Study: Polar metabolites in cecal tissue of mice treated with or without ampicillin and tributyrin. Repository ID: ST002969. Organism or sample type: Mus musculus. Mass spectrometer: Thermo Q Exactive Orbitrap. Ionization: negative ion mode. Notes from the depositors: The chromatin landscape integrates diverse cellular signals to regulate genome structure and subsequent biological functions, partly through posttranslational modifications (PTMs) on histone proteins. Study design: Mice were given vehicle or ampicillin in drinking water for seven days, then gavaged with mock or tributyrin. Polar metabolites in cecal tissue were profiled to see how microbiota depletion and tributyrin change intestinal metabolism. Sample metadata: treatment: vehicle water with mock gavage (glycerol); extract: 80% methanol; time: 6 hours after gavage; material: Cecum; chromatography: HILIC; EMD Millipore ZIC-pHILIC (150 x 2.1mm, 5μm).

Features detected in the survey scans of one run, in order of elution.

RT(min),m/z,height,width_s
3.86,198.078,1.3e5,13
3.86,213.089,1.1e5,13
3.86,162.079,1.0e5,16
3.86,189.078,9.9e4,16
3.86,158.047,8.5e4,13
3.86,225.089,8.3e4,15
3.86,137.036,8.1e4,95
3.86,173.047,7.5e4,20
3.86,89.015,7.5e4,5
3.86,164.083,6.7e4,13
3.86,137.047,5.7e4,11
3.86,142.041,5.4e4,9
3.89,129.092,1.6e5,44
3.89,61.008,1.3e5,16
3.89,221.082,6.1e4,15
3.90,467.280,1.2e5,35
3.93,869.559,5.9e4,26
3.95,68.996,4.1e5,11
3.95,93.034,4.1e5,13
3.95,173.991,1.9e5,13
3.95,79.957,1.4e5,9
3.98,60.977,1.2e5,24
3.98,116.035,5.1e4,44
3.99,573.000,4.6e5,16
4.01,73.012,2.2e5,13
4.01,187.098,7.5e4,11
4.01,169.087,4.9e4,18
4.04,61.008,1.4e5,13
4.04,196.025,9.8e4,16
4.04,159.103,5.2e4,16
4.05,529.284,1.6e5,33
4.05,517.299,6.1e4,40
4.07,93.009,7.4e4,7
4.08,872.538,5.3e4,33
4.10,73.012,1.9e5,7
4.10,314.119,1.5e5,55
4.10,150.067,1.4e5,15
4.10,114.936,6.7e4,13
4.10,155.071,5.9e4,16
4.13,218.997,1.3e5,13
4.13,270.117,7.1e4,20
4.14,483.311,1.8e5,42
4.14,735.051,1.2e5,13
4.14,733.054,9.5e4,13
4.14,460.000,4.9e4,15
4.16,175.097,1.2e5,15
4.16,333.007,8.3e4,15
4.16,314.621,7.7e4,29
4.17,855.503,4.4e5,35
4.20,862.554,2.9e5,40
4.20,871.534,1.0e5,31
4.23,123.902,5.2e4,18
4.26,68.014,5.1e5,16
4.26,66.010,4.2e5,7
4.26,67.030,1.4e5,7
4.26,116.025,1.4e5,9
4.26,61.008,1.2e5,15
4.26,162.078,1.1e5,7
4.26,94.041,1.0e5,7
4.26,80.025,8.3e4,7
4.26,79.030,7.6e4,9
4.26,148.063,6.3e4,7
4.26,160.063,5.6e4,11
4.26,119.036,5.5e4,7
4.26,588.047,4.3e5,16
4.26,831.503,1.4e5,38
4.26,487.294,5.9e4,24
4.29,116.934,2.9e5,20
4.29,213.964,8.6e4,13
4.29,138.056,7.5e4,13
4.29,196.011,5.8e4,15
4.29,545.315,9.9e4,35
4.29,847.535,5.5e4,36
4.32,109.029,1.7e5,13
4.32,60.977,1.2e5,13
4.32,79.957,1.2e5,16
4.32,248.093,1.1e5,15
4.32,586.998,1.2e5,13
4.35,189.986,6.0e4,11
4.35,585.001,1.2e5,13
4.35,806.498,6.0e4,35
4.38,239.997,4.2e5,13
4.38,120.901,2.2e5,9
4.38,160.897,1.1e5,11
4.38,215.092,8.9e4,22
4.41,185.028,3.8e5,22
4.41,162.894,1.2e5,11
4.41,202.091,8.7e4,15
4.41,255.124,8.2e4,20
4.41,808.513,1.6e5,47
4.41,814.557,5.5e4,36
4.44,93.009,7.0e4,11
4.44,832.510,1.3e5,36
4.44,581.043,1.1e5,15
4.47,351.218,9.2e4,20
4.47,499.307,1.4e5,58
4.47,807.503,1.0e5,38
4.50,60.977,1.2e5,9
4.50,375.290,5.6e4,35
4.50,151.051,5.2e4,69
4.50,127.113,5.1e4,15
4.50,109.052,5.1e4,7
4.50,212.094,4.8e4,5
4.50,784.514,1.2e5,29
4.53,230.997,1.5e5,13
4.53,210.026,4.9e4,9
4.53,583.257,1.8e5,36
4.53,576.048,1.8e5,9
4.53,580.042,6.4e4,11
4.53,458.003,5.3e4,25
4.56,145.087,2.9e5,11
4.56,166.054,2.5e5,22
4.56,303.091,1.7e5,16
4.57,500.310,5.2e4,57
4.59,79.957,8.0e4,9
4.62,118.041,5.7e5,7
4.62,147.068,5.3e5,7
4.62,65.998,4.9e5,27
4.62,157.052,4.9e5,7
4.62,171.068,4.7e5,7
4.62,82.030,4.5e5,25
4.62,136.052,4.4e5,7
4.62,159.068,4.2e5,7
4.62,134.036,4.2e5,14
4.62,186.078,4.2e5,7
4.62,122.036,4.0e5,7
4.62,105.046,4.0e5,7
4.62,99.020,3.9e5,24
4.62,148.052,3.9e5,7
4.62,96.057,3.7e5,7
4.62,123.056,3.7e5,15
4.62,163.063,3.6e5,7
4.62,124.052,3.3e5,7
4.62,150.067,3.3e5,5
4.62,134.072,2.9e5,7
4.62,81.046,2.9e5,7
4.62,66.010,2.9e5,15
4.62,108.057,2.9e5,7
4.62,172.063,2.7e5,7
4.62,69.009,2.7e5,7
4.62,108.020,2.6e5,11
4.62,90.010,2.5e5,7
4.62,138.067,2.5e5,20
4.62,173.083,2.4e5,7
4.62,149.047,2.2e5,7
4.62,213.089,2.2e5,7
4.62,198.078,2.1e5,7
4.62,146.072,2.1e5,7
4.62,144.057,2.0e5,7
4.62,162.078,2.0e5,7
4.62,116.025,1.9e5,7
4.62,135.068,1.8e5,7
4.62,162.067,1.8e5,7
4.62,175.062,1.8e5,7
4.62,177.078,1.8e5,7
4.62,161.083,1.6e5,7
4.62,184.063,1.6e5,7
4.62,104.026,1.6e5,13
4.62,119.061,1.6e5,7
4.62,94.041,1.6e5,5
4.62,86.025,1.5e5,96
4.62,209.990,1.5e5,13
4.62,148.063,1.4e5,7
4.62,96.009,1.4e5,96
4.62,158.047,1.4e5,7
4.62,98.036,1.4e5,22
4.62,160.063,1.3e5,7
4.62,225.089,1.2e5,7
4.62,67.030,1.2e5,22
4.62,120.020,1.1e5,7
4.62,191.057,1.1e5,7
4.62,200.094,1.1e5,7
4.62,190.073,1.1e5,7
4.62,146.036,1.1e5,7
4.62,189.078,1.1e5,7
4.62,94.005,1.0e5,20
4.62,119.036,1.0e5,7
4.62,135.031,1.0e5,20
4.62,202.073,1.0e5,7
4.62,89.015,9.7e4,7
4.62,212.094,9.6e4,5
4.62,84.020,9.3e4,7
4.62,160.052,9.3e4,7
4.62,123.020,8.2e4,23
4.62,94.030,8.0e4,16
4.62,164.047,7.8e4,11
4.62,135.056,7.8e4,7
4.62,80.025,7.6e4,5
4.62,79.030,7.5e4,16
4.62,140.047,7.3e4,11
4.62,152.047,7.3e4,16
4.62,101.036,6.9e4,36
4.62,150.031,6.7e4,66
4.62,166.062,6.6e4,13
4.62,137.047,6.4e4,13
4.62,164.083,6.3e4,7
4.62,191.094,6.3e4,5
4.62,115.015,5.9e4,11
4.62,100.004,5.7e4,69
4.62,205.050,5.0e4,11
